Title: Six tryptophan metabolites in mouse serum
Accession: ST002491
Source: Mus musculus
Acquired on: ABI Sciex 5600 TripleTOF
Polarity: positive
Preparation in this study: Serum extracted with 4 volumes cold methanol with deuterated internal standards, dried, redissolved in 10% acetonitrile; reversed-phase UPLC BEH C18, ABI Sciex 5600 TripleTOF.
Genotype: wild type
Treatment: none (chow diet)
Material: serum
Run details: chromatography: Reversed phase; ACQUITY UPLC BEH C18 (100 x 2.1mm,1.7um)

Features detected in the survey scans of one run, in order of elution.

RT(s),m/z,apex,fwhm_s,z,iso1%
218,117.0561,1.1e3,8,-,-
218,160.0764,4.9e2,16,-,-
218,91.0536,2.8e2,10,-,-
220,301.1429,1.0e2,21,-,-
220,83.9966,9.0e1,49,-,-
223,194.1187,3.4e2,8,-,-
223,307.0841,2.9e2,26,-,-
223,142.9383,2.5e2,18,-,-
223,206.0445,2.4e2,16,-,-
223,130.0497,1.2e2,54,-,-
223,115.0760,1.1e2,26,-,-
223,145.9547,1.0e2,13,-,-
223,195.0634,8.0e1,18,-,-
223,270.8913,7.9e1,10,-,-
223,62.8660,6.6e1,67,-,-
225,272.1360,8.0e2,8,-,-
225,208.9436,1.5e2,26,-,-
225,136.9214,8.7e1,21,-,-
228,127.0389,3.5e2,8,-,-
228,166.0857,3.4e2,13,-,-
228,164.9205,1.3e2,31,-,-
231,304.1520,6.4e2,8,-,-
231,146.0599,5.1e2,10,-,-
231,182.0827,2.7e2,21,-,-
231,136.0747,2.7e2,26,-,-
231,309.2034,1.8e2,73,-,-
231,193.9198,1.5e2,21,-,-
231,820.8633,1.4e2,47,-,-
231,371.1053,1.2e2,18,-,-
231,249.1842,1.2e2,23,-,-
231,204.9811,9.7e1,23,-,-
231,154.9664,8.2e1,16,-,-
231,59.0487,4.6e1,28,-,-
233,271.1156,1.6e3,8,-,-
233,213.1124,9.6e2,10,-,-
233,195.1010,4.0e2,10,-,-
233,239.0904,3.6e2,21,-,-
233,177.0907,3.6e2,10,-,-
233,179.0696,1.8e2,10,-,-
233,197.0791,1.6e2,13,-,-
236,199.0961,1.9e3,10,-,-
236,275.1102,8.9e2,16,-,-
236,207.0629,5.3e2,10,-,-
236,230.1389,5.3e2,8,-,-
236,163.0752,5.0e2,10,-,-
236,181.0856,5.0e2,13,-,-
236,185.0809,2.0e2,18,-,-
236,255.0583,1.6e2,13,-,-
236,276.1169,1.0e2,18,-,-
238,145.9285,6.3e1,44,-,-
241,114.0912,1.2e3,13,-,-
241,225.0738,8.6e2,10,-,-
241,167.0708,2.0e2,16,-,-
241,279.0932,1.9e2,57,-,-
241,310.1138,1.7e2,18,-,-
241,416.2168,1.5e2,10,-,-
241,393.2960,1.2e2,62,-,-
241,159.9630,1.0e2,65,-,-
241,98.9842,8.2e1,21,-,-
241,177.9485,7.1e1,23,-,-
244,149.0753,4.6e2,8,-,-
244,197.0835,1.4e2,10,-,-
244,114.9702,8.2e1,26,-,-
244,126.9619,6.1e1,23,-,-
246,190.0497,6.2e2,10,-,-
246,144.0647,5.4e2,13,-,-
246,146.0601,2.7e2,10,-,-
246,132.1007,1.9e2,8,-,-
249,258.0182,1.8e3,8,-,-
249,141.0903,1.6e3,10,-,-
249,95.0851,1.1e3,10,-,-
249,347.0382,9.2e2,10,-,-
249,259.0248,8.8e2,10,-,-
249,105.0693,7.3e2,8,-,-
249,140.0674,4.9e2,36,-,-
249,245.0994,4.7e2,16,-,-
249,573.1188,4.7e2,8,-,-
249,509.1344,3.1e2,18,-,-
249,261.0286,2.9e2,10,-,-
249,447.1171,2.8e2,16,-,-
251,244.1538,2.8e2,13,-,-
251,308.0917,2.5e2,21,-,-
251,236.0965,2.0e2,16,-,-
251,466.9879,1.9e2,10,-,-
251,313.1425,1.9e2,34,-,-
251,161.0953,1.4e2,67,-,-
251,133.9264,1.3e2,52,-,-
251,122.0959,9.4e1,85,-,-
254,155.0694,1.7e3,10,-,-
254,127.0749,5.5e2,16,-,-
254,81.0693,3.8e2,10,-,-
254,300.0480,2.3e2,10,-,-
254,194.1164,1.7e2,39,-,-
254,257.0998,1.3e2,31,-,-
257,285.0283,8.3e2,10,-,-
257,87.0431,3.6e2,10,-,-
257,385.6095,2.5e2,21,-,-
259,155.1061,3.1e2,10,-,-
259,444.1834,1.1e2,18,-,-
259,229.1410,1.1e2,21,-,-
259,71.9286,1.0e2,60,-,-
262,492.2013,3.1e2,13,-,-
262,181.0831,2.2e2,8,-,-
262,193.9208,1.6e2,21,-,-
262,234.9459,1.3e2,80,-,-
262,156.9660,1.1e2,31,-,-
262,218.9694,9.6e1,13,-,-
264,211.0941,1.3e3,8,-,-
264,365.0849,7.8e2,10,1,16
264,153.0902,7.5e2,8,-,-
264,68.9930,2.0e2,137,-,-
264,121.0647,1.5e2,10,-,-
264,392.2887,1.3e2,70,-,-
264,191.1046,9.6e1,18,-,-
267,173.0806,1.6e3,13,-,-
267,202.1127,8.7e1,13,-,-
267,281.0990,7.8e1,31,-,-
269,55.0088,1.8e2,93,-,-
269,236.9411,1.4e2,39,-,-
269,139.0743,9.3e1,18,-,-
269,355.1069,7.6e1,10,-,-
272,325.0912,1.7e2,31,-,-
272,208.0946,1.2e2,10,-,-
272,195.9140,9.3e1,26,-,-
272,310.1145,8.5e1,23,-,-
272,355.0705,5.9e1,28,-,-
275,321.1658,1.2e3,13,-,-
275,119.0855,1.5e2,18,-,-
275,207.0997,6.9e1,18,-,-
275,115.9628,5.5e1,10,-,-
277,372.0998,7.9e1,23,-,-
277,109.1001,6.2e1,26,-,-
280,125.0592,1.1e3,13,-,-
280,251.0910,2.7e2,10,-,-
280,384.3096,1.2e2,49,-,-
280,226.0161,1.1e2,16,-,-
280,301.1404,9.2e1,28,-,-
280,114.9698,7.3e1,36,-,-
280,84.9591,5.0e1,28,-,-
282,318.1910,7.3e2,8,-,-
282,137.0954,3.0e2,23,-,-
282,376.1045,2.0e2,8,-,-
282,332.0950,8.2e1,23,-,-
282,204.1235,6.3e1,23,-,-
282,146.0583,4.7e1,23,-,-
285,213.1106,1.3e3,10,1,11
285,177.0903,6.7e2,8,-,-
285,195.1007,6.0e2,10,-,-
285,233.9816,1.7e2,13,-,-
285,214.0156,1.1e2,16,-,-
285,215.0158,8.1e1,28,-,-
285,124.0859,6.6e1,36,-,-
285,91.0531,4.0e1,18,-,-
288,257.9804,5.8e2,21,-,-
288,289.1262,4.8e2,13,-,-
288,377.9297,1.8e2,16,-,-
288,175.0342,1.4e2,16,-,-
288,271.1137,9.9e1,21,-,-
290,232.9768,2.9e2,26,-,-
290,132.0439,1.7e2,34,-,-
290,284.9403,9.1e1,21,-,-
293,125.1068,1.5e3,8,-,-
293,134.0594,3.4e2,23,-,-
293,269.0097,2.5e2,10,-,-
293,527.2827,1.6e2,18,-,-
295,239.0890,1.4e3,13,-,-
295,221.0782,5.0e2,16,-,-
295,199.0953,3.7e2,16,-,-
295,290.9913,3.7e2,18,-,-
295,258.1030,3.1e2,13,-,-
295,340.9649,2.5e2,16,-,-
295,177.0512,9.2e1,10,-,-
298,253.1046,8.8e2,16,-,-
298,190.9322,2.0e2,21,-,-
298,133.0509,8.4e1,28,-,-
301,269.1020,5.3e2,10,-,-
301,249.1853,1.4e2,44,-,-
301,182.9609,1.3e2,18,-,-
303,207.0626,1.4e3,10,-,-
303,358.2001,2.6e2,18,-,-
303,208.9436,1.9e2,62,-,-
303,131.9298,1.9e2,28,-,-
303,372.1063,1.6e2,23,-,-
303,133.9277,1.2e2,41,-,-
303,121.0639,1.1e2,16,-,-
306,245.1365,1.5e3,10,-,-
306,377.1457,1.3e3,16,-,-
306,169.0853,1.1e3,10,-,-
306,151.0747,8.8e2,10,-,-
306,232.1542,8.8e2,10,-,-
306,123.0800,6.8e2,10,-,-
306,225.0749,3.7e2,13,-,-
306,167.0692,2.0e2,34,-,-
306,185.0797,2.0e2,18,-,-
306,72.9366,1.5e2,67,-,-
306,445.1224,1.4e2,23,-,-
306,98.9607,1.3e2,21,-,-
306,141.0907,1.0e2,28,-,-
308,183.1012,5.7e2,16,-,-
308,137.0953,3.9e2,8,-,-
